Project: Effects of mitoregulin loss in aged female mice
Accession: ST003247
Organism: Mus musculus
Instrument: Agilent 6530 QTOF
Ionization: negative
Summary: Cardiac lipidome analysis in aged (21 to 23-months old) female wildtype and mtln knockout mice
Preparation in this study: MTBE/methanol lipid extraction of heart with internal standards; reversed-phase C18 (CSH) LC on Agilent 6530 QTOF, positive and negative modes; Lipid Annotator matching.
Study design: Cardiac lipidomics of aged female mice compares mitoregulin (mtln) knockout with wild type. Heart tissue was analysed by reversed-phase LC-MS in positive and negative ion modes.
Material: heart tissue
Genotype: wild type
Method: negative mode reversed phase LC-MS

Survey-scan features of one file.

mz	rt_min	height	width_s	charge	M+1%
403.3	4.56	5.0e3	5	1	23
492.3	4.61	5.7e2	7	-	-
519.2	4.65	6.2e2	6	-	-
501.2	4.67	8.0e2	6	1	53
697.4	4.69	2.5e3	5	1	47
743.4	4.69	9.1e2	5	1	52
733.3	4.69	5.6e2	5	-	-
663.4	4.82	1.0e3	5	1	40
423.3	4.88	7.2e2	4	-	-
1059.5	4.93	1.1e3	6	1	63
412.3	5.05	1.4e4	6	1	27
443.2	5.07	2.9e5	6	1	33
489.3	5.07	3.6e3	6	1	39
479.2	5.07	3.4e3	6	1	35
887.5	5.07	7.1e2	5	1	60
982.7	5.08	2.3e3	6	1	77
481.2	5.08	1.6e3	6	1	33
540.4	5.08	9.4e2	3	-	-
1077.8	5.16	1.9e3	3	-	-
905.8	5.17	2.6e3	4	1	65
402.3	5.17	1.6e3	5	1	35
404.3	5.17	6.9e2	4	-	-
538.4	5.18	8.3e4	4	1	27
865.5	5.18	3.2e4	4	1	48
952.6	5.18	1.2e3	4	1	49
767.5	5.18	1.0e3	6	1	61
606.4	5.18	5.8e2	5	-	-
124.0	5.19	3.9e3	5	-	-
791.5	5.19	1.9e3	5	1	49
650.6	5.19	1.5e3	5	1	49
311.2	5.19	1.5e3	6	-	-
377.3	5.19	1.3e3	6	1	30
339.2	5.19	1.0e3	6	-	-
778.5	5.19	6.5e2	6	-	-
283.3	5.20	7.8e4	5	1	15
987.6	5.20	2.9e3	4	1	65
564.4	5.20	2.1e3	5	1	37
325.2	5.20	1.4e3	6	1	26
329.3	5.20	1.2e3	6	1	23
985.6	5.20	9.9e2	4	1	74
804.5	5.20	7.3e2	6	1	63
297.2	5.20	6.7e2	5	-	-
459.2	5.20	6.3e2	5	-	-
126.9	5.22	2.3e4	11	-	-
567.5	5.22	1.1e3	7	1	38
697.5	5.22	8.5e2	6	1	44
841.5	5.23	2.3e4	4	1	46
577.2	5.23	1.5e3	6	1	54
560.4	5.23	1.5e3	4	1	36
868.5	5.27	1.8e3	5	1	30
817.5	5.31	1.3e4	5	1	45
604.5	5.31	1.2e3	6	1	37
677.4	5.32	1.0e3	6	1	40
913.6	5.37	1.2e3	5	1	59
915.6	5.40	2.2e3	5	1	61
1043.5	5.40	9.0e2	5	1	61
793.5	5.48	1.4e3	6	1	49
691.4	5.49	2.9e3	5	1	42
867.5	5.50	1.0e3	7	1	58
517.3	5.52	1.2e4	5	1	41
843.5	5.52	6.2e2	6	1	54
769.5	5.56	3.9e3	6	1	43
1351.7	5.58	9.1e2	5	1	87
896.5	5.61	8.0e2	6	1	55
846.5	5.61	6.8e2	6	1	53
564.3	5.62	2.4e3	5	1	40
549.2	5.64	3.8e3	7	1	42
605.4	5.72	9.2e2	4	1	39
872.5	5.75	5.9e3	8	1	51
821.6	5.81	3.8e3	6	1	51
819.5	5.82	4.8e3	7	1	47
719.5	5.89	9.6e2	6	1	42
922.6	5.90	1.4e4	5	1	52
784.5	5.91	4.9e3	6	1	47
588.5	5.96	5.4e2	6	-	-
822.5	5.97	1.1e4	6	1	44
795.5	5.99	1.2e3	7	1	50
483.3	5.99	1.1e3	10	1	38
969.6	5.99	5.6e2	5	1	79
881.5	6.00	1.2e3	6	1	65
446.4	6.01	7.2e2	6	-	-
745.5	6.02	5.8e3	6	1	40
824.5	6.02	2.6e3	7	1	44
769.5	6.04	6.1e2	6	-	-
566.4	6.06	1.8e4	5	1	32
834.5	6.08	2.1e3	6	1	57
898.6	6.09	1.2e4	5	1	51
771.5	6.09	1.0e4	6	1	42
860.5	6.13	6.4e2	6	1	58
848.5	6.14	3.8e4	7	1	45
655.4	6.14	1.8e3	5	1	40
924.6	6.15	1.9e3	5	1	54
643.3	6.15	6.9e2	6	1	67
734.5	6.16	1.4e3	6	1	45
908.6	6.16	1.1e3	5	1	54
798.5	6.16	8.7e2	6	1	49
857.5	6.19	2.7e3	5	1	49
793.5	6.22	2.7e3	5	1	46
942.5	6.23	6.1e2	10	1	73
874.6	6.25	3.4e5	6	1	51
768.5	6.25	1.7e3	6	-	-
760.5	6.28	2.0e4	6	1	42
810.5	6.28	4.9e3	5	1	44
883.5	6.29	2.2e3	6	1	54
774.5	6.29	1.1e3	9	1	43
821.5	6.29	9.1e2	6	1	56
833.5	6.30	8.5e2	7	-	-
797.5	6.30	6.8e2	6	-	-
733.5	6.32	3.1e3	6	1	40
719.5	6.33	6.1e2	9	-	-
839.4	6.34	5.6e3	6	1	62
301.2	6.34	1.8e3	6	1	28
347.2	6.35	1.3e3	6	1	28
836.5	6.38	1.6e4	5	1	45
808.5	6.38	9.0e2	9	1	49
832.5	6.39	5.6e2	6	-	-
859.5	6.40	1.7e3	6	1	46
525.5	6.41	5.4e2	6	-	-
769.5	6.42	2.0e3	6	1	43
786.5	6.46	1.7e5	6	1	43
850.6	6.46	2.8e4	6	1	45
824.5	6.46	5.5e3	9	1	50
800.5	6.46	5.2e3	12	1	45
900.6	6.46	3.6e3	7	1	56
1574.0	6.46	1.5e3	5	1	96
1592.1	6.46	6.4e2	5	1	103
835.6	6.47	6.3e2	12	-	-
763.6	6.48	1.2e3	8	1	50
795.5	6.48	6.7e2	8	1	54
970.7	6.49	5.7e2	6	1	64
876.6	6.51	5.3e3	6	1	48
834.6	6.51	1.3e3	11	-	-
736.5	6.51	1.1e3	6	1	42
862.6	6.53	7.2e3	7	1	51
745.5	6.54	3.7e4	6	1	37
718.5	6.54	1.1e3	6	1	52
858.6	6.58	3.6e3	6	1	50
748.5	6.58	2.1e3	6	1	44
826.6	6.59	4.3e4	6	1	43
623.2	6.60	7.9e2	6	1	48
491.4	6.64	1.1e3	26	-	-
860.6	6.67	1.5e3	10	1	59
812.5	6.68	8.5e3	6	1	48
762.5	6.68	8.3e3	7	1	42
838.6	6.68	1.2e3	7	1	45
926.6	6.68	8.1e2	5	1	56
866.6	6.68	5.8e2	5	-	-
773.5	6.70	5.8e3	6	-	-
736.5	6.70	1.1e3	8	1	51
820.5	6.70	7.4e2	5	1	63
747.6	6.71	7.6e4	4	1	36
774.5	6.72	1.1e4	5	1	41
788.5	6.72	1.1e4	4	1	42
733.5	6.72	9.0e2	6	1	42
740.5	6.73	2.0e4	5	1	38
1553.1	6.73	3.7e3	5	1	99
849.6	6.73	1.1e3	6	-	-
850.6	6.78	1.2e6	8	1	55
1656.1	6.78	8.6e4	6	1	106
915.6	6.79	9.1e2	9	1	78
783.6	6.83	9.9e2	2	-	-
918.5	6.83	5.8e2	15	-	-
1682.1	6.85	4.0e3	6	1	105
782.6	6.85	2.8e3	6	1	42
1576.1	6.85	1.1e3	6	1	104
909.5	6.86	7.1e3	9	1	50
954.7	6.86	1.8e3	5	1	63
1191.8	6.86	6.3e2	5	1	87
770.5	6.87	5.8e5	4	1	49
876.6	6.87	1.4e5	6	1	47
738.5	6.87	1.2e4	4	1	43
716.5	6.87	2.2e3	4	1	56
932.5	6.87	1.1e3	6	1	48
694.5	6.87	5.4e2	6	-	-
744.5	6.89	3.0e4	4	1	59
812.5	6.89	1.2e4	4	1	50
788.5	6.89	9.9e3	4	1	42
786.5	6.89	8.5e3	4	1	50
741.5	6.89	3.7e3	6	1	28
778.5	6.89	3.6e3	4	1	43
800.5	6.89	3.3e3	4	-	-
720.5	6.89	3.2e3	4	1	47
950.6	6.89	1.3e3	5	1	61
124.0	6.89	1.0e3	4	-	-
712.5	6.89	8.1e2	4	-	-
797.5	6.89	5.9e2	6	1	58
659.5	6.90	8.7e3	4	1	37
838.5	6.90	8.7e3	4	1	49
844.5	6.90	8.1e3	5	1	52
750.5	6.90	3.0e3	8	1	48
804.6	6.90	1.9e3	4	1	73
799.5	6.90	1.4e3	6	-	-
806.5	6.90	1.3e3	4	1	38
867.6	6.90	1.2e3	6	1	68
559.5	6.90	7.6e2	4	-	-
670.5	6.90	6.9e2	3	-	-
958.5	6.90	6.6e2	4	-	-
759.5	6.91	6.8e3	5	1	49
126.9	6.91	4.3e3	5	-	-
801.6	6.91	2.9e3	5	1	60
980.7	6.91	1.8e3	5	1	64
890.6	6.91	8.8e2	5	1	58
834.5	6.92	2.6e5	4	1	49
732.5	6.92	7.3e3	4	1	48
790.5	6.92	7.3e3	4	1	48
810.5	6.92	6.1e2	6	1	58
621.3	6.93	3.5e3	4	1	49
623.3	6.93	1.9e3	4	-	-
149.0	6.93	7.5e2	4	-	-
648.3	6.94	8.9e2	3	-	-
159.1	6.94	7.1e2	6	-	-
585.3	6.96	5.3e5	6	1	48
776.5	6.96	5.0e3	10	1	45
1632.1	6.97	8.0e2	6	1	107
826.5	6.99	3.7e5	6	1	47
1608.1	6.99	4.2e3	5	1	96
902.6	6.99	2.0e3	6	1	64
1667.0	6.99	6.6e2	5	1	101
1568.0	7.00	8.1e2	7	1	97
885.5	7.02	1.3e5	5	1	45
1544.0	7.02	1.6e4	5	1	96
1649.0	7.02	8.3e2	5	1	105
762.5	7.03	7.6e5	6	1	46
1526.0	7.03	1.7e4	4	1	95
821.5	7.03	6.5e3	6	1	48
1634.1	7.04	1.6e3	6	1	93
818.5	7.04	1.1e3	7	1	56
1570.1	7.05	5.2e3	6	1	88
911.6	7.05	2.3e3	6	1	61
1660.1	7.05	5.5e2	6	1	81
852.6	7.06	1.2e5	6	1	44
721.5	7.06	2.2e3	5	1	39
746.5	7.06	1.7e3	6	-	-
720.5	7.06	1.1e3	6	-	-
1552.0	7.07	5.7e3	4	1	102
758.5	7.07	6.2e2	6	-	-
1596.1	7.09	2.4e3	6	1	95
1511.0	7.09	9.8e2	5	1	82
1520.1	7.10	1.0e3	6	1	88
788.5	7.11	5.4e5	6	1	48
1578.1	7.11	1.1e4	5	1	101
1611.1	7.11	7.2e2	7	-	-
1642.1	7.11	5.8e2	5	1	111
744.6	7.11	5.6e2	6	-	-
1546.1	7.12	6.4e3	5	1	98
1537.0	7.12	4.1e3	5	1	93
1496.0	7.12	1.4e3	5	1	80
772.5	7.12	7.8e2	8	-	-
1624.1	7.12	7.8e2	6	1	101
747.5	7.13	3.4e5	7	1	41
834.6	7.13	1.6e5	6	1	46
1592.1	7.13	2.1e3	5	1	101
1505.1	7.13	1.2e3	5	1	89
802.6	7.15	2.4e5	6	1	44
1560.1	7.15	1.7e3	5	1	91
580.5	7.15	7.3e2	6	-	-
810.5	7.17	3.7e3	7	1	43
1618.1	7.19	5.5e2	6	1	88
864.6	7.21	3.1e4	6	1	46
761.6	7.21	1.4e3	6	-	-
1586.1	7.21	5.8e2	7	1	96
860.6	7.22	2.0e4	6	1	51
828.6	7.23	9.0e4	6	1	41
814.5	7.23	3.8e3	9	1	57
797.5	7.23	3.1e3	4	1	47
722.5	7.23	9.7e2	7	1	58
738.5	7.24	4.3e4	6	1	38
998.7	7.24	1.9e3	6	1	62
1620.1	7.25	5.6e2	8	1	90
836.6	7.28	8.4e4	6	1	44
890.6	7.28	8.5e2	8	1	57
786.5	7.29	1.3e3	9	-	-
553.5	7.30	1.9e3	6	1	35
764.5	7.34	8.3e4	6	1	39
797.6	7.34	3.6e4	6	1	38
862.6	7.34	1.2e4	6	1	47
796.6	7.34	1.6e3	6	-	-
852.6	7.35	4.7e4	6	1	45
887.6	7.36	4.0e3	6	1	48
810.6	7.37	1.7e4	6	1	44
791.5	7.37	3.5e3	8	-	-
714.5	7.38	1.1e4	6	1	42
1512.1	7.38	2.1e3	5	1	99
1554.1	7.38	1.3e3	6	1	90
1499.1	7.38	1.1e3	5	1	80
1530.1	7.38	9.8e2	7	1	83
1462.0	7.39	7.9e2	5	1	92
746.5	7.41	7.7e5	6	1	49
1494.0	7.41	2.6e4	5	1	98
1538.1	7.41	1.5e3	6	1	107
1524.0	7.43	1.7e3	5	1	88
840.6	7.44	6.6e3	6	1	47
776.5	7.45	3.4e4	6	1	42
1520.0	7.47	6.5e3	5	1	95
568.5	7.47	5.5e2	5	-	-
740.5	7.48	1.1e4	6	1	41
772.5	7.50	4.3e5	6	1	48
1546.1	7.50	6.0e3	4	1	98
866.6	7.50	1.4e3	7	1	58
1515.1	7.50	6.1e2	5	1	61
812.6	7.52	6.7e3	6	1	45
1207.8	7.52	6.1e2	4	1	61
786.6	7.54	4.6e3	6	1	45
1175.8	7.54	4.0e3	5	1	78
719.3	7.54	9.5e2	6	1	48
838.6	7.55	1.2e4	5	1	43
816.6	7.55	3.7e3	5	1	48
761.5	7.55	3.7e3	6	-	-
848.6	7.55	1.8e3	5	1	52
491.4	7.55	7.7e2	8	-	-
1606.1	7.57	1.7e3	4	1	115
764.5	7.61	1.7e4	6	1	40
709.5	7.61	8.4e2	7	1	42
868.6	7.61	6.6e2	9	-	-
878.6	7.62	1.2e6	9	1	57
798.5	7.63	1.2e3	6	1	65
952.6	7.64	5.9e2	6	-	-
1609.2	7.66	1.3e3	7	1	92
775.6	7.67	1.5e4	13	1	42
722.5	7.68	8.2e4	6	1	38
1556.1	7.68	1.4e3	5	1	108
946.6	7.68	8.2e2	12	1	65
1612.2	7.69	5.5e3	6	1	97
904.6	7.69	2.8e3	6	1	52
778.6	7.70	1.5e5	6	1	39
752.5	7.70	3.1e3	6	1	50
1582.1	7.70	1.3e3	6	1	82
748.5	7.71	9.6e4	7	1	40
1512.1	7.71	6.2e2	5	1	91
836.6	7.73	1.1e3	8	1	50
814.6	7.73	8.4e2	6	1	50
1638.2	7.75	3.1e3	6	1	98
1538.1	7.75	1.3e3	5	1	89
1508.1	7.76	6.3e2	5	1	104
866.6	7.77	6.2e2	6	1	47
804.6	7.79	4.1e5	6	1	46
774.5	7.79	3.3e4	5	-	-
801.6	7.79	1.0e4	6	1	46
1564.1	7.79	4.9e3	4	1	99
872.6	7.79	7.3e2	7	1	53
818.6	7.80	2.2e3	5	1	52
698.5	7.81	1.2e4	4	1	40
751.5	7.81	2.4e3	10	-	-
728.5	7.81	7.2e2	5	-	-
760.5	7.82	1.5e4	5	1	43
1614.2	7.83	4.3e3	4	1	101
1688.2	7.83	7.1e2	5	1	112
854.6	7.86	4.8e5	6	1	50
1664.2	7.86	5.5e3	4	1	106
443.2	7.87	1.9e3	9	1	38
1550.1	7.87	1.8e3	6	1	111
1641.2	7.87	6.4e2	12	1	62
1690.2	7.88	9.1e2	6	1	94
1600.1	7.89	2.2e4	6	1	102
880.6	7.90	3.9e4	8	1	44
1625.1	7.90	7.8e2	11	-	-
1328.0	7.90	7.3e2	6	1	73
790.5	7.93	1.5e6	8	1	52
1582.1	7.93	9.3e4	6	1	103
582.5	7.93	6.4e3	7	1	39
1626.1	7.93	3.8e3	6	1	93
664.4	7.93	5.5e2	7	-	-
1624.1	7.95	7.1e2	10	-	-
816.6	7.96	7.3e3	6	1	47
1608.1	7.96	9.6e2	6	1	91
859.5	7.96	5.8e2	10	-	-
775.5	7.97	1.2e4	6	1	50
1576.1	7.99	6.1e3	5	1	92
862.6	8.00	1.1e4	6	1	48
838.6	8.00	1.0e3	6	1	51
748.5	8.01	7.2e3	6	1	44
830.6	8.02	2.6e5	6	1	45
1616.2	8.02	1.9e3	5	1	99
898.6	8.03	5.5e2	6	1	53
716.5	8.06	7.5e3	6	1	45
608.5	8.06	6.3e3	6	1	41
892.6	8.07	1.8e4	6	1	49
585.3	8.07	9.6e2	14	1	54
690.4	8.08	1.0e3	6	1	55
1552.1	8.09	1.3e3	6	1	95
801.6	8.09	1.3e3	7	-	-
736.5	8.09	1.0e3	7	1	48
1614.1	8.09	5.7e2	4	1	90
1558.1	8.11	1.2e3	7	1	92
789.6	8.12	3.8e3	12	-	-
834.5	8.12	1.2e3	9	1	54
766.5	8.13	5.9e5	6	1	46
1534.1	8.13	1.1e4	5	1	97
762.5	8.13	2.6e3	11	1	44
691.3	8.14	9.3e3	8	1	52
792.6	8.15	3.8e4	6	1	40
864.6	8.15	4.7e3	7	1	53
906.6	8.18	2.5e3	6	1	54
1602.1	8.18	8.7e2	5	1	91
581.5	8.19	8.7e4	6	1	32
788.6	8.20	6.4e3	6	-	-
880.6	8.21	5.6e4	6	1	45
818.6	8.21	3.2e3	9	1	51
571.5	8.22	5.7e3	4	1	37
573.5	8.22	1.9e3	4	1	36
